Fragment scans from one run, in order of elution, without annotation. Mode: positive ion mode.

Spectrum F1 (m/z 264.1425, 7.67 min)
<83.0485, 100> <166.0862, 41> <124.0746, 27> <148.0753, 21> <164.1073, 9> <162.0945, 8> <81.0689, 6> <108.0475, 6> <82.0274, 5> <138.0903, 4> <163.1127, 4> <93.0683, 4> <145.0941, 4> <167.0904, 4> <149.0824, 4> <84.0530, 4> <80.0487, 3> <190.0884, 3>

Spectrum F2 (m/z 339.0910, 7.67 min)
<177.0546, 100> <145.0262, 42> <97.0290, 13> <178.0533, 11> <117.0337, 9> <99.0430, 7> <69.0635, 6> <207.0575, 5> <85.0272, 5>

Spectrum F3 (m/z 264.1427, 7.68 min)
<83.0489, 100> <166.0863, 36> <148.0751, 23> <124.0754, 19> <82.0281, 10> <162.0926, 8> <164.1076, 8> <108.0435, 6> <84.0521, 5> <81.0706, 5> <167.0857, 4> <125.0777, 4> <117.0668, 3> <138.0917, 3> <190.0935, 3> <165.1052, 3> <96.0467, 3> <163.1133, 2>

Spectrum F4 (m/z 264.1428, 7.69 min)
<83.0488, 100> <166.0871, 44> <148.0759, 25> <124.0764, 20> <82.0279, 12> <164.1072, 10> <162.0874, 7> <84.0533, 6> <81.0697, 6> <167.0901, 6> <108.0436, 5> <96.0439, 4> <138.0905, 4> <149.0759, 4> <120.0797, 3> <80.0480, 3> <125.0782, 3> <190.0840, 3>

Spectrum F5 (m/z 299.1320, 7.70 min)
<83.0486, 100> <165.0571, 16> <201.0754, 14> <123.0412, 11> <125.0586, 10> <67.0525, 9> <183.0621, 9> <121.0631, 8> <84.0561, 7> <137.0592, 6> <95.0462, 6> <155.0662, 6> <97.0631, 6> <141.0703, 5> <69.0679, 4> <143.0989, 4> <107.0836, 4> <119.0979, 3>

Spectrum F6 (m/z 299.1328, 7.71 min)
<83.0487, 100> <165.0548, 17> <201.0758, 14> <123.0432, 10> <141.0552, 10> <125.0578, 9> <97.0646, 8> <84.0522, 7> <183.0654, 5> <81.0707, 5> <95.0544, 5> <137.0610, 5> <121.0692, 5> <166.0658, 4> <80.0620, 4> <155.0656, 3> <184.0754, 3> <125.0904, 2>

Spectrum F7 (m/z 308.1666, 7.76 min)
<83.0484, 100> <210.1111, 76> <192.1015, 32> <152.0695, 17> <168.1024, 15> <208.1313, 14> <211.1172, 10> <81.0699, 9> <126.0554, 8> <190.1184, 7> <84.0524, 6> <182.1206, 6> <174.0923, 6> <216.1028, 5> <193.0973, 5> <128.0730, 4> <157.0969, 4> <121.0965, 3>

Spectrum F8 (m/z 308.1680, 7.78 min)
<83.0481, 100> <210.1116, 83> <192.1010, 39> <211.1184, 13> <174.0899, 11> <168.1017, 10> <126.0553, 10> <182.1127, 10> <152.0708, 10> <81.0678, 9> <193.0973, 8> <150.0893, 6> <124.0721, 5> <305.1424, 5> <208.1392, 4> <148.0809, 4> <128.0706, 4> <169.1028, 4>

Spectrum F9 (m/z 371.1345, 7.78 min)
<151.0748, 100> <207.0645, 45> <163.0736, 28> <177.0905, 25> <189.0540, 17> <165.0506, 14> <215.0690, 11> <208.0606, 11> <178.0922, 9> <152.0779, 7> <129.0639, 6> <161.0575, 6> <164.0771, 6> <175.0360, 6> <152.1332, 5> <137.0589, 5> <191.0719, 5> <190.0606, 5>

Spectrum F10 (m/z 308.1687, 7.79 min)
<83.0492, 100> <210.1130, 76> <192.1037, 26> <168.1013, 16> <152.0744, 12> <211.1165, 11> <208.1359, 10> <174.0930, 8> <93.0657, 8> <126.0508, 7> <150.0938, 7> <81.0676, 6> <193.1053, 5> <84.0534, 5> <56.0515, 5> <216.0961, 5> <190.1277, 5> <148.0792, 5>

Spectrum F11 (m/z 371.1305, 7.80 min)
<151.0748, 100> <207.0651, 50> <163.0757, 43> <177.0896, 28> <165.0517, 19> <215.0642, 14> <152.0789, 13> <189.0608, 13> <216.0729, 12> <208.0652, 10> <157.0697, 8> <83.0451, 7> <103.0545, 7> <183.0393, 7> <264.1604, 6> <292.1517, 6> <135.0795, 6> <201.0918, 5>

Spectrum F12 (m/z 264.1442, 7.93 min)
<83.0490, 100> <148.0743, 31> <124.0746, 29> <166.0885, 27> <84.0493, 10> <81.0686, 8> <138.0892, 7> <108.0463, 6> <167.0873, 6> <164.1217, 6> <82.0291, 5> <96.0454, 5> <105.0612, 4>

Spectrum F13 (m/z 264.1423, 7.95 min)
<83.0487, 100> <166.0876, 59> <148.0747, 35> <124.0756, 35> <108.0426, 14> <167.0904, 9> <81.0714, 7> <138.0901, 6> <82.0291, 6> <149.0780, 5> <164.1120, 5> <84.0513, 4> <125.0803, 4> <166.1567, 3> <228.2306, 3> <80.0496, 3> <96.0843, 3> <94.0758, 3>

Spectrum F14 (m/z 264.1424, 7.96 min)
<83.0487, 100> <166.0863, 61> <148.0747, 41> <124.0749, 39> <81.0689, 12> <82.0274, 11> <138.0901, 10> <164.1089, 8> <130.0654, 6> <149.0749, 6> <108.0434, 6> <80.0478, 5> <167.0885, 4> <121.0603, 4> <125.0793, 3> <190.0871, 3> <109.0703, 3> <96.0839, 3>

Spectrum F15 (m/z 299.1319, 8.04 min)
<83.0488, 100> <141.0534, 19> <183.0656, 17> <97.0625, 14> <165.0537, 11> <113.0569, 10> <85.0666, 9> <201.0785, 8> <155.0738, 6> <84.0508, 6> <109.0651, 5> <125.0199, 5> <202.0808, 5> <81.0713, 4> <123.0464, 4> <115.0782, 3> <137.0604, 3> <67.0592, 3>

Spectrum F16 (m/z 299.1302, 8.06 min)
<83.0485, 100> <141.0545, 43> <183.0671, 23> <85.0639, 21> <165.0536, 14> <97.0647, 12> <201.0726, 11> <113.0596, 9> <123.0448, 9> <155.0719, 8> <84.0517, 8> <113.0235, 7> <93.0720, 5> <127.0393, 5> <125.0254, 5> <71.0477, 5> <119.0878, 4> <95.0494, 4>

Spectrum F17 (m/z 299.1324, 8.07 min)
<83.0488, 100> <141.0537, 31> <183.0666, 27> <165.0545, 18> <85.0637, 17> <97.0646, 16> <113.0574, 13> <123.0451, 13> <109.0657, 9> <84.0524, 8> <201.0734, 8> <113.0248, 8> <155.0704, 6> <127.0384, 5> <125.0228, 5> <71.0136, 4> <131.0359, 4> <124.0496, 4>

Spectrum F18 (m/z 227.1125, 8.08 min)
<83.0491, 100> <101.0588, 31> <129.0564, 11> <84.0522, 8>

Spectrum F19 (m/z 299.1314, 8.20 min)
<83.0495, 100> <141.0558, 25> <183.0650, 24> <85.0657, 23> <201.0773, 15> <97.0656, 14> <113.0589, 10> <84.0487, 10> <115.0759, 8> <165.0537, 6> <137.0588, 5> <123.0429, 5> <109.0647, 5> <127.0406, 5> <71.0080, 5> <113.0256, 4> <155.0672, 4> <69.0693, 4>

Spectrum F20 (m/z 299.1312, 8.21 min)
<83.0493, 100> <183.0649, 21> <141.0542, 19> <165.0513, 15> <97.0673, 13> <123.0430, 11> <85.0669, 10> <201.0747, 10> <115.0788, 9> <113.0602, 9> <155.0675, 7> <71.0476, 5> <81.0343, 5> <93.0674, 5> <109.0620, 4> <127.0405, 4> <79.0534, 3> <125.0442, 3>

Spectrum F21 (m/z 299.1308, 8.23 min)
<83.0492, 100> <113.0579, 22> <141.0556, 21> <183.0658, 19> <85.0659, 13> <97.0644, 12> <84.0512, 10> <123.0461, 10> <201.0739, 9> <81.0686, 6> <127.0375, 6> <137.0576, 5> <165.0554, 5> <115.0762, 5> <113.0227, 4> <133.0966, 4> <95.0508, 4> <159.1219, 4>

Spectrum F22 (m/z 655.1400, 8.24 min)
<207.0663, 100> <329.0606, 29> <208.0668, 11> <369.1102, 8> <175.0345, 6> <137.1137, 5>

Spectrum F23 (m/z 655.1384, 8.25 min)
<207.0657, 100> <329.0632, 18> <208.0660, 12> <369.1261, 6> <175.0414, 5> <330.0652, 5> <329.1977, 4> <254.1843, 4> <395.0821, 3>

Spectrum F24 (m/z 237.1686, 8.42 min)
<179.1414, 100> <151.1123, 77> <95.0855, 76> <105.0691, 54> <161.1346, 51> <121.1007, 45> <81.0700, 43> <107.0849, 43> <119.0844, 41> <71.0488, 38> <93.0711, 36> <109.1002, 33> <167.1425, 31> <123.0811, 29> <99.0450, 28> <123.1163, 27> <69.0694, 25> <85.0638, 23>

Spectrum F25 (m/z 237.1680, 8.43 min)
<179.1427, 100> <95.0854, 59> <151.1121, 43> <107.0840, 41> <71.0493, 37> <81.0708, 34> <121.1005, 31> <109.1003, 29> <167.1413, 27> <123.0792, 26> <119.0849, 24> <99.0448, 23> <93.0704, 22> <135.1180, 20> <161.1328, 20> <69.0694, 18> <105.0747, 17> <180.1493, 17>

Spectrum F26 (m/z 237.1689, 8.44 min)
<179.1421, 100> <95.0859, 58> <81.0689, 38> <151.1118, 38> <119.0848, 32> <107.0849, 32> <121.0985, 31> <161.1309, 30> <109.1026, 30> <71.0490, 26> <99.0437, 24> <93.0712, 23> <105.0674, 23> <159.1176, 21> <83.0854, 19> <167.1418, 19> <69.0696, 16> <83.0498, 13>

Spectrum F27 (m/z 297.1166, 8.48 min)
<83.0482, 100> <121.0286, 30> <181.0507, 19> <199.0600, 13> <139.0388, 10> <93.0350, 7> <84.0511, 5> <101.0596, 5> <94.0372, 4> <65.0360, 4> <95.0471, 3>

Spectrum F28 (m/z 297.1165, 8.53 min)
<83.0486, 100> <121.0285, 21> <199.0586, 12> <181.0514, 12> <139.0383, 10> <93.0335, 6> <84.0523, 4> <101.0610, 3> <200.0622, 3> <163.0389, 2> <122.0333, 2> <140.0431, 2> <111.0420, 2> <153.0580, 2> <65.0397, 2>

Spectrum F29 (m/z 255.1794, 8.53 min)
<159.1170, 100> <161.1317, 79> <85.0635, 70> <95.0859, 29> <201.1654, 28> <119.0851, 27> <93.0699, 21> <175.1475, 21> <121.0998, 19> <133.1021, 18> <105.0730, 16> <145.1056, 16> <109.0992, 15> <135.1196, 15> <107.0869, 14> <177.1647, 14> <219.1825, 12> <160.1217, 11>

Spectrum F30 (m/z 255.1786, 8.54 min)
<159.1174, 100> <161.1311, 79> <85.0646, 59> <105.0699, 38> <119.0844, 37> <201.1652, 33> <135.1175, 27> <95.0860, 21> <177.1579, 20> <121.1002, 20> <93.0705, 19> <160.1209, 17> <175.1465, 17> <133.1004, 15> <219.1750, 14> <162.1332, 14> <107.0881, 13> <149.1272, 13>

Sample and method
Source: Eremophila macgillivrayi
MS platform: micrOTOF-Q II
Material: leaf extract
Setting: eremean
Phylogenetic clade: h
Data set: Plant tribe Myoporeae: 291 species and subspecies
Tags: Eremophila, Scrophulariaceae, Myoporeae, diterpenoid, serrulatane, viscidane
